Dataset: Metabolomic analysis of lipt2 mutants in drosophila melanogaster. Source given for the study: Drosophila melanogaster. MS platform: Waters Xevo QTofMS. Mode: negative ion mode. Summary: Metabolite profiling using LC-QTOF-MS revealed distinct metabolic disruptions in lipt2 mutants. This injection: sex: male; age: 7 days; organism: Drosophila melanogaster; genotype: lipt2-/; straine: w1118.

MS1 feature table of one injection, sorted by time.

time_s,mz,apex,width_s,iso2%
1032,178.941,1.5e1,6,-
1032,119.032,9.1e0,4,-
1032,115.968,7.1e0,6,-
1033,414.947,6.2e0,4,-
1033,162.910,5.9e0,6,-
1034,300.968,1.4e1,4,-
1034,413.926,9.1e0,4,-
1034,142.018,5.6e0,5,-
1034,232.975,2.6e1,9,-
1034,299.958,1.2e1,8,-
1036,315.942,1.3e1,5,-
1036,299.007,8.6e0,5,-
1036,496.930,7.8e0,6,-
1037,172.942,2.7e1,8,-
1037,128.958,2.5e1,33,-
1037,196.970,6.1e0,8,-
1037,588.888,7.4e0,4,-
1037,329.960,6.1e0,4,-
1037,189.933,6.1e0,7,-
1038,126.957,1.4e1,10,-
1038,110.942,8.1e0,6,-
1038,245.964,7.9e0,7,-
1038,193.914,7.1e0,6,-
1038,194.955,3.3e0,5,-
1039,185.963,2.4e1,11,-
1039,154.935,1.7e1,6,-
1039,89.024,8.1e0,4,-
1039,178.946,4.8e0,5,-
1039,728.829,3.0e0,6,-
1040,162.914,1.5e1,8,-
1040,178.871,4.1e0,5,-
1041,192.952,9.0e0,9,-
1041,220.919,1.9e1,8,-
1041,204.909,1.4e1,9,-
1041,222.918,7.5e0,8,-
1042,755.870,3.0e0,4,-
1043,174.958,1.2e1,6,-
1043,386.942,1.0e1,6,-
1043,714.774,3.0e0,5,-
1043,221.010,3.0e0,4,-
1044,168.950,2.6e1,4,-
1044,340.950,8.1e0,5,-
1044,118.932,6.1e0,4,-
1044,119.033,5.1e0,4,-
1044,132.871,1.7e1,6,-
1044,185.959,1.1e1,6,-
1044,329.951,6.1e0,5,-
1045,160.919,1.1e1,8,-
1045,340.941,8.1e0,6,-
1045,668.882,2.0e0,6,-
1046,192.885,1.6e1,4,-
1046,288.919,2.0e0,7,-
1046,134.866,1.8e1,18,-
1046,800.831,2.0e0,6,-
1047,612.855,2.0e0,4,-
1048,218.920,2.4e1,6,-
1049,196.877,9.8e0,6,-
1049,204.908,9.5e0,5,-
1049,144.976,9.1e0,6,-
1049,436.912,6.1e0,6,-
1049,518.931,5.1e0,8,-
1049,480.881,4.6e0,6,-
1050,181.072,2.9e1,23,-
1051,524.864,5.1e0,5,-
1051,186.955,2.1e1,4,-
1051,136.866,1.5e1,7,-
1051,162.910,8.1e0,6,-
1051,704.858,3.0e0,6,-
1051,336.977,3.0e0,4,-
1051,98.909,2.0e0,6,-
1052,116.972,1.3e1,9,-
1052,308.951,6.8e0,5,-
1052,60.015,3.0e0,3,-
1053,118.929,1.3e1,4,-
1053,142.018,8.1e0,6,-
1053,352.949,6.1e0,8,-
1053,219.941,5.1e0,8,-
1053,400.961,2.0e0,6,-
1053,125.049,2.0e0,5,-
1053,120.928,4.1e0,7,-
1054,102.957,7.5e0,4,-
1055,218.925,1.8e1,10,-
1055,436.929,6.1e0,8,-
1055,249.974,1.1e1,9,-
1056,182.960,2.5e1,6,-
1056,141.096,2.0e0,4,-
1057,228.952,1.4e1,7,-
1057,212.949,5.1e0,6,-
1057,564.880,3.0e0,5,-
1057,277.969,3.0e0,4,-
1058,786.735,3.0e0,6,-
1058,157.996,8.3e0,6,-
1058,172.828,6.1e0,7,-
1058,92.924,3.0e0,8,-
1058,109.042,2.0e0,13,-
1059,207.929,7.1e0,6,-
1060,352.945,7.1e0,7,-
1060,89.024,1.0e1,8,-
1061,231.975,2.1e1,6,-
1061,221.024,1.6e1,4,-
